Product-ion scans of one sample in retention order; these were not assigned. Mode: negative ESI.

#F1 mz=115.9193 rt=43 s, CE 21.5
m/z	intensidade [%]
70.880	1
70.884	2
99.924	10
115.919	100

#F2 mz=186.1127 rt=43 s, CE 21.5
m/z	intensidade [%]
98.864	10
99.924	13
105.924	12
125.096	92
186.112	100

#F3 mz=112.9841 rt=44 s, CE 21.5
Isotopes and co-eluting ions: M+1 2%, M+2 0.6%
m/z	intensidade [%]
68.994	100
70.609	2
112.984	10

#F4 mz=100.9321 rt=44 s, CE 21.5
m/z	intensidade [%]
95.008	1
100.932	100

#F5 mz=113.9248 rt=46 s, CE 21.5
m/z	intensidade [%]
68.994	15
69.998	12
97.930	7
113.925	100

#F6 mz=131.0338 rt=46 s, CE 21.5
m/z	intensidade [%]
53.017	9
57.950	9
70.983	61
78.085	9
85.064	19
87.044	26
98.938	12
99.924	100
113.925	86

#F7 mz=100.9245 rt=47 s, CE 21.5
m/z	intensidade [%]
83.929	2
100.924	100

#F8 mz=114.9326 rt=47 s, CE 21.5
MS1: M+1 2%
m/z	intensidade [%]
68.994	7
97.930	7
99.924	64
114.933	100

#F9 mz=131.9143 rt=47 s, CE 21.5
m/z	intensidade [%]
99.924	20
100.932	6
115.919	100

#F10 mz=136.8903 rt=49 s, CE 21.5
m/z	intensidade [%]
93.033	5
136.890	100

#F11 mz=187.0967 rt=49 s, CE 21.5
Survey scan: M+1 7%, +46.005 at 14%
m/z	intensidade [%]
54.023	3
97.930	7
98.938	9
99.924	7
113.925	24
125.096	40
142.928	6
159.892	4
187.097	100

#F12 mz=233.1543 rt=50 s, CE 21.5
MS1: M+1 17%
m/z	intensidade [%]
57.033	5
69.899	20
69.903	8
71.012	2
83.012	2
85.028	4
99.007	13
103.039	3
111.007	9
114.903	2
115.003	3
129.018	18
145.013	6
173.008	4
228.816	2
233.154	100

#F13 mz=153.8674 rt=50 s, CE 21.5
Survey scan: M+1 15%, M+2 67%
m/z	intensidade [%]
70.608	8
70.613	16
94.924	7
137.476	4
141.239	4
153.867	100

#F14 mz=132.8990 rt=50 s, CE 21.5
m/z	intensidade [%]
100.932	6
115.919	100
116.919	3
132.899	13

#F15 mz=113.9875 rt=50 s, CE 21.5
m/z	intensidade [%]
68.994	100
69.998	84
70.890	37
97.930	64
113.987	12

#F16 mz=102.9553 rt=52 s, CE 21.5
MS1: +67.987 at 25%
m/z	intensidade [%]
57.033	83
59.049	32
74.960	86
100.994	8
102.955	100

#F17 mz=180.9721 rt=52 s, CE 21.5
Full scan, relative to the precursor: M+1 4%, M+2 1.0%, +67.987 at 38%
m/z	intensidade [%]
112.984	100
149.023	4

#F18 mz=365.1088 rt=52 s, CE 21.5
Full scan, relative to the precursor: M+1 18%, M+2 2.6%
m/z	intensidade [%]
57.033	29
59.049	27
92.927	5
100.932	2
102.955	5
103.039	83
115.919	5
131.034	100
158.974	12
228.902	3
277.123	5
329.121	3

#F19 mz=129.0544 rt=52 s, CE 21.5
m/z	intensidade [%]
55.017	6
57.033	94
61.987	8
67.017	100
68.997	12
71.012	7
83.013	6
85.028	28
87.007	6
90.033	4
99.924	8
101.023	6
101.059	12
111.919	4
129.054	82

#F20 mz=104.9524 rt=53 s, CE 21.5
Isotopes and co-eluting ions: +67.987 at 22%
m/z	intensidade [%]
74.068	22
76.957	56
104.953	100

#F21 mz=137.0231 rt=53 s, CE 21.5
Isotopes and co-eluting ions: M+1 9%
m/z	intensidade [%]
93.033	5
93.044	1
137.023	100

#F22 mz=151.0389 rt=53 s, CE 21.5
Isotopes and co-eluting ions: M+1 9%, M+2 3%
m/z	intensidade [%]
69.939	1
69.944	3
92.926	24
107.049	3
118.898	1
121.028	10
123.044	2
133.028	1
136.015	1
149.023	38
151.039	100

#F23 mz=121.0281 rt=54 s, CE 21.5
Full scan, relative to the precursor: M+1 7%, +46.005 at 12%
m/z	intensidade [%]
70.874	1
121.028	100

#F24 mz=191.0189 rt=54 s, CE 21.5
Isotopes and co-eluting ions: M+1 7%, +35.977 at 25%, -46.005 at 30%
m/z	intensidade [%]
57.033	15
71.012	2
85.028	15
99.007	11
102.947	2
129.018	100
146.937	2
191.019	8

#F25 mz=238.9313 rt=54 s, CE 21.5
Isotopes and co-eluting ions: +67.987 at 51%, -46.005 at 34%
m/z	intensidade [%]
102.955	100
112.984	10
151.112	2
170.943	2
195.139	3

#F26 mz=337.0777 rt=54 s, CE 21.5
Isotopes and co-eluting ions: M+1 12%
m/z	intensidade [%]
57.033	27
59.049	22
75.007	4
102.955	2
103.002	5
103.039	73
131.034	100
161.044	3
201.112	3
291.145	9
293.140	5

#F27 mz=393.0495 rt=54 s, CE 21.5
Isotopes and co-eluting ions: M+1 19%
m/z	intensidade [%]
59.049	5
99.925	5
100.932	24
102.955	8
104.952	16
112.984	8
115.919	39
151.039	6
158.974	100
159.029	15
159.065	7
175.039	20
185.117	7
187.097	5
193.050	16
325.092	5
347.172	8
355.104	38

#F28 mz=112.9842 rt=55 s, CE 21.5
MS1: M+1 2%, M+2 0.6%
m/z	intensidade [%]
50.056	2
54.971	3
68.994	100
71.063	6
71.067	7
84.989	4
93.037	2
99.040	2
112.984	10

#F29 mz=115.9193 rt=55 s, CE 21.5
m/z	intensidade [%]
99.924	10
115.919	100

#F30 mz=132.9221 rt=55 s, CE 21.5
m/z	intensidade [%]
100.932	6
115.919	100
116.919	5
132.922	21

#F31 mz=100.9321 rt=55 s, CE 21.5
m/z	intensidade [%]
99.924	34
100.925	22
100.932	100
100.994	1

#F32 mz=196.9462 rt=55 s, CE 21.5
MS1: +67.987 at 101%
m/z	intensidade [%]
112.984	100
129.054	10
153.091	7
165.018	4
182.004	7

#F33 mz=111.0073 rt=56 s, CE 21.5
m/z	intensidade [%]
53.034	4
55.017	13
55.987	4
58.930	4
70.091	41
83.012	100
94.888	4
111.007	41

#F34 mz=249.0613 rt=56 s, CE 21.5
m/z	intensidade [%]
69.966	5
112.984	100
115.002	3
117.054	5
136.047	2
161.044	7
180.972	3

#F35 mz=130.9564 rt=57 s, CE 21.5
m/z	intensidade [%]
57.033	68
59.012	13
59.049	25
85.064	32
87.044	34
91.045	11
97.882	10
99.924	12
100.932	38
113.925	100
115.919	79

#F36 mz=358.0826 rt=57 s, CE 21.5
m/z	intensidade [%]
134.046	93
312.082	4
312.124	100
340.118	26

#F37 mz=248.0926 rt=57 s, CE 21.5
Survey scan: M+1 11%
m/z	intensidade [%]
112.984	44
135.044	100
218.081	3
248.093	60

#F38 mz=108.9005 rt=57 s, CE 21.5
m/z	intensidade [%]
50.442	7
61.829	6
69.260	53
69.265	100
78.080	7
97.267	14
108.901	26

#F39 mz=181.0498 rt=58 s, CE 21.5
m/z	intensidade [%]
69.885	5
112.984	100
149.023	50
179.034	2
181.050	32

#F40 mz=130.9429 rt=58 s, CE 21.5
m/z	intensidade [%]
57.033	18
59.012	4
59.049	6
65.968	4
68.002	3
85.064	39
87.044	13
99.924	10
100.932	32
113.925	34
115.919	100
116.919	7
130.943	4

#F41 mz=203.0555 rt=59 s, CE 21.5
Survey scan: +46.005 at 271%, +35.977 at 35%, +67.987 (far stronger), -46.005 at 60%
m/z	intensidade [%]
57.033	13
59.012	13
59.049	7
71.012	11
72.991	2
87.007	2
99.007	7
100.986	13
101.023	2
103.039	6
115.002	20
127.974	8
129.055	3
141.091	9
142.997	4
171.102	100
172.039	5
203.055	5

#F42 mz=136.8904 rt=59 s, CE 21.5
m/z	intensidade [%]
93.033	44
136.890	100

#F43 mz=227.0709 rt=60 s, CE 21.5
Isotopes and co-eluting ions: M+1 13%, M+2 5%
m/z	intensidade [%]
72.992	5
93.033	3
99.007	1
115.919	1
121.028	7
137.096	1
139.112	2
158.976	3
159.102	1
165.091	1
165.127	2
173.007	1
181.086	2
183.102	3
183.138	6
199.133	1
209.118	4
227.071	100

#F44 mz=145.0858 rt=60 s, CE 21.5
m/z	intensidade [%]
59.012	3
83.049	4
99.080	65
99.924	5
100.932	48
101.059	4
101.932	4
115.002	4
115.075	3
115.919	94
116.919	11
116.927	2
127.075	2
145.086	100

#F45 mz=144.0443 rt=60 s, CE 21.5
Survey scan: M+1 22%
m/z	intensidade [%]
99.080	7
100.932	9
101.059	1
115.919	30
116.927	1
144.044	100

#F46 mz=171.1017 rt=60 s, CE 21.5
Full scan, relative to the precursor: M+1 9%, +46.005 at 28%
m/z	intensidade [%]
55.017	1
57.033	1
59.012	1
83.012	8
84.008	1
98.023	1
99.080	1
102.955	8
109.064	1
111.007	1
112.003	3
125.096	2
126.018	1
127.075	22
127.111	6
142.013	2
153.092	2
171.102	100

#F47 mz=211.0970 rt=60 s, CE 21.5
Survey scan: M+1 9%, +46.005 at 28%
m/z	intensidade [%]
139.111	2
167.107	100
168.111	2
193.087	3
211.097	46

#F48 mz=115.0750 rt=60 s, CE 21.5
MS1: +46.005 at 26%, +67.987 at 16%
m/z	intensidade [%]
58.004	3
59.012	5
68.994	13
71.012	4
71.049	7
97.930	6
99.044	20
99.924	100
101.059	4
115.075	89

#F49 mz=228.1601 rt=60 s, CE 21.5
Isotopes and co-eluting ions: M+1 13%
m/z	intensidade [%]
72.992	1
93.033	1
121.028	1
122.032	1
123.044	6
128.070	1
159.977	1
166.095	1
166.131	1
167.143	2
182.988	1
184.061	1
184.131	1
184.143	2
185.118	1
210.121	2
211.133	6
228.160	100

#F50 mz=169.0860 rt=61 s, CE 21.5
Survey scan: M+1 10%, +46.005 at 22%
m/z	intensidade [%]
71.049	7
83.049	2
97.064	3
123.080	3
125.096	100
126.099	3
169.086	34

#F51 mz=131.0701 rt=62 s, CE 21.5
m/z	intensidade [%]
57.033	5
59.012	6
85.064	37
87.043	7
99.924	17
100.932	12
101.060	3
103.075	3
113.060	2
113.925	14
115.919	33
116.919	4
131.070	100

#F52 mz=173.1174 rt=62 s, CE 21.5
m/z	intensidade [%]
57.033	29
59.012	32
71.012	45
72.992	13
73.028	19
83.012	10
85.028	7
99.007	56
111.007	16
111.080	12
112.987	24
127.111	14
129.091	11
137.023	6
142.997	26
155.070	10
155.106	5
173.117	100

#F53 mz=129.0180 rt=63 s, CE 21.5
m/z	intensidade [%]
57.033	93
67.017	100
85.028	72
97.979	23
99.093	23
101.059	34
129.018	54

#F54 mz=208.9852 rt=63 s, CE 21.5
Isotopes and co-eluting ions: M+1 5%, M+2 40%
m/z	intensidade [%]
69.971	42
69.975	12
111.008	5
124.014	6
137.024	7
142.997	9
149.023	100
165.091	13
165.127	8
173.008	9
179.027	56
181.085	9
208.987	33

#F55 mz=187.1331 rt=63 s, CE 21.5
m/z	intensidade [%]
59.012	9
73.028	2
87.044	2
99.080	2
99.924	3
101.059	2
115.075	3
116.927	3
125.096	59
126.099	1
129.054	7
129.091	2
141.091	2
141.127	2
143.107	12
169.086	13
169.122	4
187.133	100

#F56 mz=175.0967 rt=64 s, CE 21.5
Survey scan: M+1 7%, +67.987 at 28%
m/z	intensidade [%]
72.992	5
75.007	7
115.002	2
146.960	100
175.097	53

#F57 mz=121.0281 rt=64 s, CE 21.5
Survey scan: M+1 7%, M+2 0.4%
m/z	intensidade [%]
70.451	2
121.028	100

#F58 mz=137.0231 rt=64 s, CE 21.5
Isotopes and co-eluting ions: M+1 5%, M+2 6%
m/z	intensidade [%]
93.033	2
108.020	3
109.028	1
137.023	100

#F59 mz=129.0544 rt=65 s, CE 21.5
m/z	intensidade [%]
53.036	21
57.033	44
67.017	25
85.028	45
99.924	37
129.054	100

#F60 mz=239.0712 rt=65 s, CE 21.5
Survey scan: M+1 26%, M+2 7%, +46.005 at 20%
m/z	intensidade [%]
83.012	1
85.028	1
92.026	1
93.033	27
101.059	1
117.033	1
151.112	1
154.062	1
167.106	1
167.143	1
195.102	1
195.138	25
195.175	1
221.118	2
223.028	3
239.071	100

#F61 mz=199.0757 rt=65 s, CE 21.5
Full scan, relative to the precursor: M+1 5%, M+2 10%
m/z	intensidade [%]
93.033	32
96.925	1
99.008	1
101.059	2
110.942	1
155.106	9
156.893	1
199.076	100

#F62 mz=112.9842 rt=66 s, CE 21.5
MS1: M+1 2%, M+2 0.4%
m/z	intensidade [%]
68.994	100
112.984	11

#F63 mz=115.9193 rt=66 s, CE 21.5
m/z	intensidade [%]
99.924	10
115.919	100

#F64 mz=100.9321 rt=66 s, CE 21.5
m/z	intensidade [%]
99.924	38
99.959	1
100.924	59
100.932	100
101.059	6

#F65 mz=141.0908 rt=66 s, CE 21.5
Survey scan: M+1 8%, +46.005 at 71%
m/z	intensidade [%]
57.070	1
62.999	1
69.982	1
69.986	7
99.080	4
101.871	1
115.919	1
141.091	100

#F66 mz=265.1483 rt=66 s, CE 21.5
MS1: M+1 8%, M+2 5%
m/z	intensidade [%]
96.958	1
265.148	100

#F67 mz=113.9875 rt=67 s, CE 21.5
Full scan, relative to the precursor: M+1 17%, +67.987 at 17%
m/z	intensidade [%]
52.950	3
66.914	4
68.994	100
69.998	82
87.093	3
97.930	26
113.988	19

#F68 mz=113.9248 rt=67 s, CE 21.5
m/z	intensidade [%]
68.994	34
69.998	33
74.044	2
97.930	10
113.925	100

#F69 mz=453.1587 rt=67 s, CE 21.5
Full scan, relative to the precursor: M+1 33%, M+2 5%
m/z	intensidade [%]
100.932	16
112.984	5
115.919	36
158.974	100

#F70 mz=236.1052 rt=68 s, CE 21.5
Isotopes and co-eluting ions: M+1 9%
m/z	intensidade [%]
192.115	2
218.094	1
236.105	100

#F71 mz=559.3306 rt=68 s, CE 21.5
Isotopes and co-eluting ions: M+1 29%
m/z	intensidade [%]
69.335	4
265.148	100

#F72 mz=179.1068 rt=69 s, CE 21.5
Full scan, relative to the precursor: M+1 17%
m/z	intensidade [%]
115.919	1
179.107	100

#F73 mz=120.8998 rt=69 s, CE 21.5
m/z	intensidade [%]
65.027	23
110.059	26
111.034	23
120.900	100

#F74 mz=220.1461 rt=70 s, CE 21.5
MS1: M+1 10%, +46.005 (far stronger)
m/z	intensidade [%]
71.049	1
121.028	1
160.840	1
177.091	1
187.888	1
220.146	100

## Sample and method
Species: Solanum lycopersicum
Mass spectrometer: Thermo Q Exactive Plus Orbitrap
Study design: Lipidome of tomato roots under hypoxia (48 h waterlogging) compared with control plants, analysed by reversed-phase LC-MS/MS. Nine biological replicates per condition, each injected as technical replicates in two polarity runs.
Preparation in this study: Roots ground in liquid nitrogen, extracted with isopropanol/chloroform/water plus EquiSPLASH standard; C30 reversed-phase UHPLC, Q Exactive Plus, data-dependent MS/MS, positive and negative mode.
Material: roots
Method: C30 reversed phase, negative mode
Extract: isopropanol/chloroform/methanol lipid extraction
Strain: Moneymaker
Treatment: hypoxia (48 h waterlogging)
Dataset: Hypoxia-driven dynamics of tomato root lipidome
